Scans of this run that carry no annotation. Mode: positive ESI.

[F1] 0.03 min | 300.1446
{"mz_array": [98.084, 113.864, 123.137, 200.204, 211.149, 240.205, 258.013, 265.180, 282.230, 283.288],
 "intensity_array": [5, 9, 4, 5, 3, 6, 8, 10, 73, 100]}

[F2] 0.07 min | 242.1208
{"mz_array": [113.062, 127.091, 180.994, 182.077, 196.247, 199.875, 200.892, 214.138, 224.218, 225.230],
 "intensity_array": [15, 17, 17, 36, 12, 40, 17, 15, 100, 53]}

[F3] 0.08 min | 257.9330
{"mz_array": [125.101, 129.053, 185.007, 186.180, 187.194, 197.001, 198.255, 216.929, 240.132, 241.113],
 "intensity_array": [13, 13, 14, 12, 15, 21, 20, 16, 77, 100]}

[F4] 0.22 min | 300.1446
{"mz_array": [105.967, 202.201, 226.268, 241.161, 255.041, 264.253, 282.197, 283.100, 283.735, 290.771],
 "intensity_array": [8, 10, 7, 7, 12, 21, 97, 100, 15, 7]}

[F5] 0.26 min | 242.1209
{"mz_array": [154.169, 182.228, 183.186, 196.156, 200.121, 201.103, 206.226, 213.110, 223.016, 224.196],
 "intensity_array": [19, 43, 17, 57, 20, 45, 24, 21, 21, 100]}

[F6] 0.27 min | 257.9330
{"mz_array": [102.074, 109.091, 110.110, 183.125, 198.157, 217.107, 234.868, 239.010, 240.259, 241.039],
 "intensity_array": [36, 15, 14, 13, 28, 26, 13, 33, 100, 65]}

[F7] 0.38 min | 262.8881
{"mz_array": [95.102, 132.115, 164.982, 205.115, 207.182, 219.141, 221.111, 227.037, 244.216, 245.172],
 "intensity_array": [4, 22, 30, 3, 4, 4, 3, 6, 12, 100]}

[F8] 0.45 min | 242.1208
{"mz_array": [129.167, 157.206, 182.035, 182.888, 189.033, 198.916, 200.011, 201.135, 225.189, 225.796],
 "intensity_array": [18, 13, 100, 38, 12, 17, 31, 27, 64, 15]}

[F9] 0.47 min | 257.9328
{"mz_array": [165.076, 184.022, 198.110, 213.189, 214.011, 216.811, 226.165, 239.229, 240.209, 241.115],
 "intensity_array": [13, 20, 15, 16, 12, 92, 12, 16, 100, 79]}

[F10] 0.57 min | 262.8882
{"mz_array": [105.040, 123.123, 131.961, 133.089, 164.928, 189.057, 217.206, 221.271, 244.132, 245.138],
 "intensity_array": [7, 8, 12, 8, 32, 9, 6, 7, 7, 100]}

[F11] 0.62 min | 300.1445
{"mz_array": [126.139, 168.034, 178.985, 228.149, 246.299, 255.287, 258.069, 265.128, 282.112, 283.107],
 "intensity_array": [12, 8, 7, 6, 11, 9, 10, 18, 68, 100]}

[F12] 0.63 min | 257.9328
{"mz_array": [117.150, 123.114, 188.186, 198.050, 216.867, 221.224, 234.874, 239.063, 240.094, 241.185],
 "intensity_array": [14, 16, 17, 14, 31, 15, 25, 28, 60, 100]}

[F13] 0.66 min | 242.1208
{"mz_array": [101.110, 138.094, 140.094, 169.038, 182.143, 183.091, 199.942, 208.223, 224.114, 225.284],
 "intensity_array": [8, 16, 8, 10, 59, 31, 47, 20, 100, 76]}

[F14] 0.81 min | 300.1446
{"mz_array": [95.043, 169.195, 202.187, 221.188, 240.187, 243.065, 256.152, 258.321, 265.229, 283.310],
 "intensity_array": [23, 17, 15, 13, 44, 19, 18, 18, 14, 100]}

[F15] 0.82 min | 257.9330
{"mz_array": [157.929, 184.140, 185.945, 213.134, 214.864, 216.930, 224.203, 239.155, 240.260, 241.132],
 "intensity_array": [16, 18, 26, 15, 20, 35, 15, 60, 95, 100]}

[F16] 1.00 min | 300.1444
{"mz_array": [105.014, 169.035, 180.031, 198.976, 212.092, 239.192, 241.007, 257.787, 282.022, 283.068],
 "intensity_array": [7, 7, 14, 6, 9, 9, 7, 14, 57, 100]}

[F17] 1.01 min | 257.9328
{"mz_array": [139.082, 183.134, 184.185, 197.038, 201.132, 210.940, 217.098, 239.117, 240.233, 241.175],
 "intensity_array": [17, 19, 25, 23, 18, 19, 42, 32, 100, 66]}

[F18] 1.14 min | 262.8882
{"mz_array": [106.968, 132.149, 135.129, 136.908, 164.944, 203.177, 235.023, 236.118, 245.178, 246.237],
 "intensity_array": [5, 11, 5, 6, 38, 11, 7, 6, 100, 5]}

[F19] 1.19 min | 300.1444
{"mz_array": [98.109, 186.938, 212.074, 241.247, 243.164, 247.144, 254.283, 255.299, 282.239, 283.118],
 "intensity_array": [7, 8, 8, 9, 15, 8, 7, 19, 58, 100]}

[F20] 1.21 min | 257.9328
{"mz_array": [165.212, 183.123, 186.174, 197.228, 205.117, 216.826, 234.955, 238.994, 240.215, 241.161],
 "intensity_array": [50, 50, 48, 36, 36, 77, 41, 39, 79, 100]}

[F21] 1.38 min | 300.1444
{"mz_array": [97.070, 153.979, 186.204, 240.201, 241.128, 247.044, 254.255, 255.161, 282.244, 283.303],
 "intensity_array": [5, 5, 5, 17, 8, 5, 5, 6, 48, 100]}

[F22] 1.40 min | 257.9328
{"mz_array": [89.040, 98.945, 200.102, 215.106, 216.268, 216.894, 230.263, 234.954, 240.123, 241.124],
 "intensity_array": [16, 18, 14, 13, 21, 34, 18, 16, 100, 73]}

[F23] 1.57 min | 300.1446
{"mz_array": [168.119, 212.144, 223.135, 240.152, 240.952, 254.127, 265.035, 268.227, 282.082, 283.184],
 "intensity_array": [14, 11, 12, 17, 17, 10, 10, 10, 54, 100]}

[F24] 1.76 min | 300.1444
{"mz_array": [197.099, 205.039, 215.893, 226.125, 239.839, 243.183, 254.115, 257.934, 259.208, 283.271],
 "intensity_array": [4, 7, 5, 6, 14, 5, 7, 6, 11, 100]}

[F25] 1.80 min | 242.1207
{"mz_array": [182.130, 182.935, 184.139, 199.231, 200.039, 200.895, 206.112, 207.108, 224.116, 225.141],
 "intensity_array": [38, 36, 23, 22, 28, 26, 25, 30, 100, 57]}

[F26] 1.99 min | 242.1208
{"mz_array": [81.020, 134.113, 140.141, 143.954, 153.980, 182.073, 195.902, 201.093, 212.182, 214.106],
 "intensity_array": [30, 38, 43, 24, 44, 52, 34, 100, 41, 34]}

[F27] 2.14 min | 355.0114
{"mz_array": [256.926, 281.236, 293.019, 295.068, 296.134, 299.207, 309.052, 310.272, 336.931, 338.109],
 "intensity_array": [13, 25, 19, 23, 12, 13, 78, 11, 100, 21]}

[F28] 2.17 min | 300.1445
{"mz_array": [106.052, 123.096, 129.094, 132.020, 240.168, 241.888, 254.176, 259.051, 282.190, 283.185],
 "intensity_array": [7, 8, 8, 10, 10, 21, 8, 7, 100, 67]}

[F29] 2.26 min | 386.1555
{"mz_array": [139.991, 161.917, 184.073, 189.910, 198.108, 306.852, 323.202, 331.316, 346.976, 386.160],
 "intensity_array": [7, 6, 9, 6, 5, 100, 14, 6, 6, 53]}

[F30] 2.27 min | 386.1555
{"mz_array": [311.304, 323.239, 333.114, 340.326, 341.218, 342.298, 343.187, 351.132, 368.346, 369.242],
 "intensity_array": [11, 41, 12, 10, 20, 14, 10, 19, 100, 58]}

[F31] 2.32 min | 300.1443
{"mz_array": [168.105, 238.062, 239.248, 242.096, 255.159, 268.221, 272.147, 282.124, 283.145, 285.086],
 "intensity_array": [7, 7, 6, 7, 10, 7, 14, 28, 100, 8]}

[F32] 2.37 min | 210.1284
{"mz_array": [146.112, 147.115, 149.079, 150.085, 151.092, 159.107, 164.123, 191.090, 192.096, 193.102],
 "intensity_array": [4, 3, 4, 17, 7, 5, 3, 25, 100, 47]}

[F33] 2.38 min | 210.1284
{"mz_array": [191.033, 192.029, 193.017],
 "intensity_array": [29, 100, 53]}

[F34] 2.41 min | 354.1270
{"mz_array": [103.043, 215.041, 253.044, 274.178, 279.081, 310.157, 335.210, 336.265, 337.225, 354.129],
 "intensity_array": [8, 7, 100, 9, 10, 11, 7, 31, 7, 7]}

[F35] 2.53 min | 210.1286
{"mz_array": [149.079, 150.085, 151.092, 163.117, 164.123, 191.090, 192.096, 193.102, 210.125],
 "intensity_array": [5, 17, 7, 3, 3, 28, 100, 48, 8]}

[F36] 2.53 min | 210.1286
{"mz_array": [191.027, 192.046, 193.025],
 "intensity_array": [26, 100, 45]}

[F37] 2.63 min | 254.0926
{"mz_array": [105.068, 149.078, 171.005, 171.992, 194.021, 195.083, 219.130, 222.201, 236.147, 237.112],
 "intensity_array": [8, 18, 8, 100, 5, 17, 14, 13, 25, 33]}

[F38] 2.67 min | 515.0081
{"mz_array": [104.992, 186.996, 268.999],
 "intensity_array": [34, 100, 49]}

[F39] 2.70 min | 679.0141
{"mz_array": [104.992, 186.996, 268.999, 350.918],
 "intensity_array": [12, 49, 100, 4]}

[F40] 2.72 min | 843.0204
{"mz_array": [432.943, 514.946, 596.933, 677.728, 678.936, 759.799, 760.942],
 "intensity_array": [4, 40, 12, 6, 100, 3, 39]}

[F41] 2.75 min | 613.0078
{"mz_array": [390.953, 432.930, 448.948, 515.008, 530.105, 531.079, 553.372, 554.919, 568.013, 568.969],
 "intensity_array": [5, 5, 25, 4, 8, 86, 6, 100, 4, 43]}

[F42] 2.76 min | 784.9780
{"mz_array": [538.917, 620.875, 702.869],
 "intensity_array": [12, 61, 100]}

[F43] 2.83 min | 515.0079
{"mz_array": [104.992, 186.996, 268.999],
 "intensity_array": [35, 100, 49]}

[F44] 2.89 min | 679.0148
{"mz_array": [104.992, 128.954, 186.996, 234.918, 268.918, 268.999, 316.921, 350.920, 416.109, 661.641],
 "intensity_array": [14, 42, 46, 19, 6, 100, 12, 8, 18, 4]}

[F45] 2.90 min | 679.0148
{"mz_array": [416.134, 497.286, 498.110, 514.965, 556.076, 596.157, 597.135, 660.309, 661.388, 662.515],
 "intensity_array": [7, 5, 18, 100, 8, 16, 68, 5, 23, 6]}

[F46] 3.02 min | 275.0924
{"mz_array": [125.057, 128.954, 143.068, 173.024, 234.918, 265.990],
 "intensity_array": [90, 100, 8, 22, 14, 3]}

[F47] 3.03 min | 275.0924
{"mz_array": [125.016, 135.034, 143.055, 172.980, 189.096, 211.192, 215.152, 229.149, 257.212, 258.065],
 "intensity_array": [100, 4, 5, 10, 4, 6, 4, 6, 31, 15]}

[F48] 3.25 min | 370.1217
{"mz_array": [156.013, 189.143, 294.220, 322.175, 323.352, 335.322, 338.098, 339.103, 352.265, 353.284],
 "intensity_array": [5, 4, 15, 100, 7, 6, 30, 4, 11, 9]}

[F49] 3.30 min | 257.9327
{"mz_array": [143.997, 166.969, 173.125, 181.177, 193.026, 200.142, 226.201, 239.173, 240.164, 241.197],
 "intensity_array": [16, 17, 24, 13, 13, 28, 20, 32, 100, 80]}

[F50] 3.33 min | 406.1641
{"mz_array": [209.990, 277.147, 360.249, 365.228, 370.223, 383.087, 387.156, 388.210, 389.357, 397.687],
 "intensity_array": [23, 15, 15, 23, 23, 22, 41, 100, 20, 16]}

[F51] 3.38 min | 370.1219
{"mz_array": [242.965, 294.053, 295.108, 310.188, 322.181, 323.248, 338.052, 339.168, 352.201, 353.175],
 "intensity_array": [6, 15, 5, 4, 100, 7, 55, 5, 26, 12]}

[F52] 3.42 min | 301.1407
{"mz_array": [106.065, 240.233, 245.078, 301.143],
 "intensity_array": [1, 19, 1, 100]}

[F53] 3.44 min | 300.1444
{"mz_array": [86.099, 164.856, 168.111, 183.116, 242.225, 254.247, 264.127, 282.108, 283.082, 283.915],
 "intensity_array": [47, 5, 11, 4, 6, 5, 4, 30, 100, 5]}

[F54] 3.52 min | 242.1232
{"mz_array": [106.065, 168.058, 186.068, 242.121],
 "intensity_array": [2, 56, 23, 100]}

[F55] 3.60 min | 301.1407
{"mz_array": [240.233, 301.144],
 "intensity_array": [20, 100]}

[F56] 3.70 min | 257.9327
{"mz_array": [97.126, 105.013, 118.144, 141.133, 168.156, 217.049, 226.217, 239.122, 240.269, 241.226],
 "intensity_array": [15, 12, 18, 15, 23, 58, 15, 17, 100, 47]}

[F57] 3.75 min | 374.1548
{"mz_array": [148.051, 176.082, 177.086, 374.156],
 "intensity_array": [2, 48, 10, 100]}

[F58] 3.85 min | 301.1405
{"mz_array": [240.232, 301.143],
 "intensity_array": [22, 100]}

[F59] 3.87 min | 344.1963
{"mz_array": [102.091, 144.103, 222.091, 262.989, 269.862, 283.247, 284.193, 285.206, 321.692, 330.190],
 "intensity_array": [64, 27, 17, 17, 20, 37, 100, 81, 19, 16]}

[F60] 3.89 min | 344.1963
{"mz_array": [85.087, 241.071, 258.169, 283.242, 284.267, 285.239, 286.252, 301.884, 326.181, 327.177],
 "intensity_array": [28, 12, 7, 27, 27, 100, 23, 8, 27, 56]}

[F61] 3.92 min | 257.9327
{"mz_array": [135.060, 142.042, 183.078, 197.940, 216.816, 221.164, 226.217, 239.221, 240.135, 241.158],
 "intensity_array": [19, 14, 19, 23, 31, 14, 100, 14, 37, 28]}

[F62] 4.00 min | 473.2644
{"mz_array": [284.980, 329.202, 371.365, 413.080, 415.141, 417.249, 427.441, 437.422, 454.318, 455.305],
 "intensity_array": [11, 10, 14, 25, 21, 12, 12, 44, 15, 100]}

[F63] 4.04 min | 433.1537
{"mz_array": [279.149, 320.958, 335.080, 377.123, 387.413, 396.306, 397.272, 414.341, 415.302, 416.248],
 "intensity_array": [13, 16, 24, 41, 8, 19, 66, 20, 100, 38]}

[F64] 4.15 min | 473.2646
{"mz_array": [306.930, 343.225, 357.286, 371.104, 374.965, 415.171, 417.136, 437.407, 455.101, 456.163],
 "intensity_array": [11, 12, 10, 11, 11, 29, 15, 43, 100, 17]}

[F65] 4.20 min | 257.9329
{"mz_array": [140.104, 159.125, 183.205, 199.181, 213.119, 216.951, 228.919, 239.192, 240.099, 241.161],
 "intensity_array": [19, 53, 19, 19, 18, 39, 20, 40, 89, 100]}

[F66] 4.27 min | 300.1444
{"mz_array": [168.026, 212.116, 218.155, 242.091, 243.102, 254.182, 255.203, 265.112, 282.164, 283.155],
 "intensity_array": [6, 5, 5, 6, 5, 22, 4, 5, 43, 100]}

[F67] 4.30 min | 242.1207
{"mz_array": [84.945, 152.044, 163.122, 169.050, 182.050, 185.071, 199.906, 207.110, 223.943, 224.988],
 "intensity_array": [9, 16, 15, 12, 31, 13, 31, 34, 100, 34]}

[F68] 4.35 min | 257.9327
{"mz_array": [121.132, 169.071, 171.119, 212.207, 212.991, 216.794, 222.135, 239.165, 240.031, 241.142],
 "intensity_array": [17, 15, 14, 20, 19, 53, 14, 100, 48, 68]}

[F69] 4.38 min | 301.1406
{"mz_array": [240.233, 301.143],
 "intensity_array": [22, 100]}

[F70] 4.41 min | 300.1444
{"mz_array": [157.150, 193.088, 193.825, 216.141, 240.288, 254.252, 264.212, 272.313, 282.262, 283.280],
 "intensity_array": [15, 38, 13, 16, 19, 75, 25, 12, 99, 100]}

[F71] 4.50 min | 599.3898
{"mz_array": [158.934, 184.055, 216.021, 298.119, 302.101, 385.148, 416.099, 459.169, 467.262, 499.208],
 "intensity_array": [7, 60, 79, 89, 38, 30, 9, 11, 44, 100]}

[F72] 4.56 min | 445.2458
{"mz_array": [347.058, 371.237, 385.306, 387.238, 409.258, 426.438, 427.291, 428.360, 429.035, 436.774],
 "intensity_array": [9, 9, 21, 10, 31, 8, 100, 16, 91, 11]}

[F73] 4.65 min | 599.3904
{"mz_array": [166.078, 184.083, 216.058, 298.124, 302.209, 385.267, 467.249, 499.212],
 "intensity_array": [5, 50, 19, 100, 6, 23, 10, 34]}

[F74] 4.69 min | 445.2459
{"mz_array": [347.106, 382.083, 384.977, 387.144, 403.399, 409.233, 427.126, 427.989, 429.019, 436.815],
 "intensity_array": [8, 12, 21, 9, 8, 30, 100, 15, 62, 12]}

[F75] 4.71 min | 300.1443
{"mz_array": [212.165, 227.932, 240.144, 240.921, 254.282, 258.297, 264.977, 272.112, 282.190, 283.167],
 "intensity_array": [10, 9, 14, 6, 18, 5, 6, 9, 56, 100]}

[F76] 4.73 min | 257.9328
{"mz_array": [74.056, 147.136, 168.176, 174.213, 197.174, 215.066, 216.203, 217.019, 240.210, 241.281],
 "intensity_array": [15, 11, 13, 18, 15, 14, 14, 35, 50, 100]}

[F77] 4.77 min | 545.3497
{"mz_array": [225.073, 471.109, 485.009, 486.025, 487.072, 488.036, 501.254, 502.669, 527.290, 528.265],
 "intensity_array": [7, 11, 100, 9, 15, 7, 7, 9, 56, 7]}

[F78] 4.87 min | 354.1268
{"mz_array": [163.181, 175.165, 210.060, 238.183, 275.889, 309.333, 322.215, 335.229, 336.344, 337.352],
 "intensity_array": [31, 57, 86, 44, 22, 78, 58, 30, 100, 92]}

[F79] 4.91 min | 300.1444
{"mz_array": [156.046, 200.156, 205.960, 214.896, 222.140, 225.162, 226.085, 227.078, 282.132, 283.121],
 "intensity_array": [8, 9, 8, 8, 9, 7, 25, 8, 77, 100]}

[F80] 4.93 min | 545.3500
{"mz_array": [357.279, 415.272, 447.315, 485.111, 487.146, 501.553, 509.342, 526.655, 527.398, 528.172],
 "intensity_array": [10, 19, 15, 100, 10, 11, 13, 18, 46, 27]}

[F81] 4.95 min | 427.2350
{"mz_array": [110.953, 129.024, 269.148, 287.216, 315.354, 328.751, 343.062, 391.303, 409.307, 410.244],
 "intensity_array": [10, 19, 72, 15, 14, 15, 19, 19, 100, 34]}

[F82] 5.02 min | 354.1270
{"mz_array": [103.051, 175.146, 210.165, 231.230, 280.137, 295.011, 296.140, 335.305, 336.231, 337.260],
 "intensity_array": [63, 37, 21, 22, 16, 22, 24, 17, 100, 52]}

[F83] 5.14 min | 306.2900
{"mz_array": [125.073, 180.140, 207.194, 242.861, 252.221, 260.154, 270.223, 288.127, 289.192, 306.293],
 "intensity_array": [27, 18, 47, 23, 25, 24, 42, 100, 42, 24]}

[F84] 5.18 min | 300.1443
{"mz_array": [100.039, 157.056, 184.099, 254.271, 258.166, 259.019, 264.194, 272.192, 282.172, 283.222],
 "intensity_array": [14, 9, 13, 10, 10, 10, 11, 10, 86, 100]}

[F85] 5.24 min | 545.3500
{"mz_array": [184.065, 283.077, 357.102, 424.944, 485.033, 487.262, 499.495, 508.988, 527.183, 528.242],
 "intensity_array": [9, 11, 8, 9, 54, 10, 14, 17, 100, 24]}

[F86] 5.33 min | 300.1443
{"mz_array": [124.069, 142.088, 153.078, 186.889, 254.093, 258.066, 272.002, 282.196, 283.354, 284.287],
 "intensity_array": [13, 25, 10, 9, 22, 10, 10, 90, 100, 10]}

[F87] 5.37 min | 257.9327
{"mz_array": [119.064, 168.057, 169.140, 193.215, 212.269, 215.073, 216.928, 239.212, 240.137, 241.138],
 "intensity_array": [20, 20, 14, 21, 15, 26, 14, 54, 100, 65]}

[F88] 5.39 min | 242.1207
{"mz_array": [112.139, 135.161, 157.095, 182.103, 185.044, 188.190, 200.143, 200.975, 206.142, 225.165],
 "intensity_array": [51, 29, 30, 92, 45, 28, 55, 63, 38, 100]}

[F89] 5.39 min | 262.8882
{"mz_array": [95.085, 104.992, 142.948, 164.930, 165.070, 183.081, 244.898, 245.227, 262.889],
 "intensity_array": [1, 4, 1, 7, 1, 2, 1, 3, 100]}

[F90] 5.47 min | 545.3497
{"mz_array": [357.279, 425.412, 460.206, 485.061, 485.794, 487.145, 491.801, 509.426, 527.200, 528.326],
 "intensity_array": [12, 12, 13, 58, 11, 21, 11, 19, 100, 13]}

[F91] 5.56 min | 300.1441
{"mz_array": [192.074, 200.056, 212.125, 218.129, 253.222, 254.145, 258.324, 265.229, 282.221, 283.211],
 "intensity_array": [20, 9, 10, 27, 13, 54, 22, 26, 100, 55]}

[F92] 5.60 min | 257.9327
{"mz_array": [131.042, 159.066, 201.156, 212.108, 226.194, 229.273, 230.198, 239.126, 240.078, 241.126],
 "intensity_array": [12, 11, 24, 20, 18, 16, 14, 35, 77, 100]}

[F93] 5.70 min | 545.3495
{"mz_array": [347.116, 357.167, 460.267, 485.146, 486.216, 502.430, 503.987, 526.499, 527.305, 528.184],
 "intensity_array": [13, 13, 21, 100, 11, 16, 13, 30, 83, 39]}

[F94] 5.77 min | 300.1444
{"mz_array": [140.000, 167.915, 205.130, 226.244, 239.184, 240.238, 254.302, 265.202, 282.127, 283.252],
 "intensity_array": [7, 12, 9, 7, 11, 9, 29, 12, 82, 100]}

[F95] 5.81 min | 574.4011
{"mz_array": [459.960, 487.300, 514.243, 515.256, 538.654, 555.723, 556.446, 557.403, 565.372, 574.395],
 "intensity_array": [16, 13, 27, 15, 13, 68, 100, 99, 13, 22]}

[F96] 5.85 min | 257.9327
{"mz_array": [100.082, 156.128, 196.862, 216.151, 223.118, 226.204, 230.153, 239.216, 240.188, 241.038],
 "intensity_array": [14, 23, 27, 14, 25, 37, 28, 72, 100, 80]}

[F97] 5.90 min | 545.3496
{"mz_array": [183.984, 284.199, 357.148, 449.374, 485.072, 485.701, 503.190, 526.412, 527.274, 528.281],
 "intensity_array": [25, 14, 18, 25, 91, 15, 20, 63, 100, 44]}

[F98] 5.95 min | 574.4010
{"mz_array": [431.240, 459.378, 487.287, 497.508, 499.395, 514.219, 532.225, 555.395, 556.453, 557.306],
 "intensity_array": [12, 9, 72, 10, 11, 21, 10, 75, 100, 33]}

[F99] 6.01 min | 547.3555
{"mz_array": [284.774, 371.171, 449.029, 475.378, 487.147, 488.218, 528.256, 529.329, 530.277, 538.372],
 "intensity_array": [8, 6, 16, 20, 61, 13, 9, 89, 100, 52]}

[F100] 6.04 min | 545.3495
{"mz_array": [186.081, 265.214, 371.355, 485.123, 486.260, 487.094, 501.271, 526.277, 527.260, 537.365],
 "intensity_array": [32, 11, 14, 43, 18, 14, 16, 41, 100, 17]}

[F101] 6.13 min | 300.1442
{"mz_array": [300.044, 300.075, 300.145, 300.202, 300.217, 300.247, 300.289],
 "intensity_array": [1, 1, 100, 1, 1, 1, 11]}

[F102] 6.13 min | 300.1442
{"mz_array": [158.107, 167.950, 188.212, 198.115, 199.208, 209.111, 226.112, 241.077, 282.338, 283.312],
 "intensity_array": [7, 9, 9, 14, 7, 9, 18, 12, 26, 100]}

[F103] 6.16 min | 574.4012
{"mz_array": [133.086, 226.995, 371.168, 375.184, 377.036, 377.197, 378.204, 395.209, 533.055, 555.440],
 "intensity_array": [73, 33, 28, 36, 24, 100, 34, 41, 29, 25]}

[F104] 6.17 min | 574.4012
{"mz_array": [377.299, 481.179, 490.318, 513.965, 515.072, 516.258, 539.431, 555.568, 556.479, 557.338],
 "intensity_array": [13, 100, 17, 23, 17, 20, 16, 34, 93, 54]}

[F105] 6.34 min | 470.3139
{"mz_array": [104.107, 105.110, 184.074, 185.077, 186.078, 208.116, 385.179, 424.345, 452.302, 470.310],
 "intensity_array": [41, 13, 100, 39, 35, 4, 20, 4, 11, 48]}

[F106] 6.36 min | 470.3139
{"mz_array": [104.021, 105.078, 183.972, 185.041, 185.985, 434.334, 451.305, 452.235, 453.248, 461.713],
 "intensity_array": [10, 5, 21, 10, 7, 6, 30, 100, 16, 16]}

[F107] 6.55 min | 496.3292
{"mz_array": [104.017, 105.134, 184.004, 185.006, 185.996, 476.354, 477.287, 478.284],
 "intensity_array": [11, 5, 40, 16, 7, 6, 83, 100]}

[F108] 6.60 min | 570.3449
{"mz_array": [183.998, 184.998, 551.312, 552.268],
 "intensity_array": [25, 7, 100, 52]}

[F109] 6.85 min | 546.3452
{"mz_array": [184.034, 185.027, 186.014, 526.398, 527.323, 528.324, 529.333],
 "intensity_array": [25, 8, 4, 4, 49, 100, 54]}

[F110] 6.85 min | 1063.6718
{"mz_array": [104.107, 125.000, 184.074, 258.111, 483.248, 484.252, 502.330, 520.341, 526.330, 544.340],
 "intensity_array": [57, 3, 100, 3, 3, 4, 9, 40, 8, 39]}

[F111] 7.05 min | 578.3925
{"mz_array": [146.985, 165.050, 279.118, 403.254, 520.252, 541.379, 542.430, 559.364, 560.344, 561.303],
 "intensity_array": [11, 9, 13, 8, 100, 13, 7, 66, 49, 6]}

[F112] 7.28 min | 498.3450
{"mz_array": [184.024, 185.044, 186.040, 478.337, 479.329, 480.318],
 "intensity_array": [93, 43, 26, 5, 41, 100]}

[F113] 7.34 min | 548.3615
{"mz_array": [184.001, 184.981, 185.992, 528.282, 529.303, 530.267],
 "intensity_array": [26, 9, 4, 4, 46, 100]}

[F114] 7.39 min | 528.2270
{"mz_array": [96.081, 469.272, 528.229],
 "intensity_array": [100, 7, 14]}

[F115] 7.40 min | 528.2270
{"mz_array": [241.205, 377.039, 378.227, 387.298, 433.119, 448.244, 469.271, 472.207, 510.334, 511.437],
 "intensity_array": [20, 17, 54, 40, 20, 24, 75, 53, 100, 19]}

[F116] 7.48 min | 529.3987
{"mz_array": [183.986, 184.985, 511.359, 512.328],
 "intensity_array": [100, 20, 34, 81]}

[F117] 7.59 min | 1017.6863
{"mz_array": [104.107, 184.073, 478.329, 496.340, 522.356],
 "intensity_array": [15, 100, 5, 26, 6]}

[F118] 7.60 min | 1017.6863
{"mz_array": [478.257, 496.270, 504.329, 510.261, 522.257, 536.278, 625.339, 679.306],
 "intensity_array": [18, 100, 13, 7, 97, 5, 31, 6]}

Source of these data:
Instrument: LTQ Velos ETD
Run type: pooled QC
Method: LC-MS/MS lipidomics positive mode
Project: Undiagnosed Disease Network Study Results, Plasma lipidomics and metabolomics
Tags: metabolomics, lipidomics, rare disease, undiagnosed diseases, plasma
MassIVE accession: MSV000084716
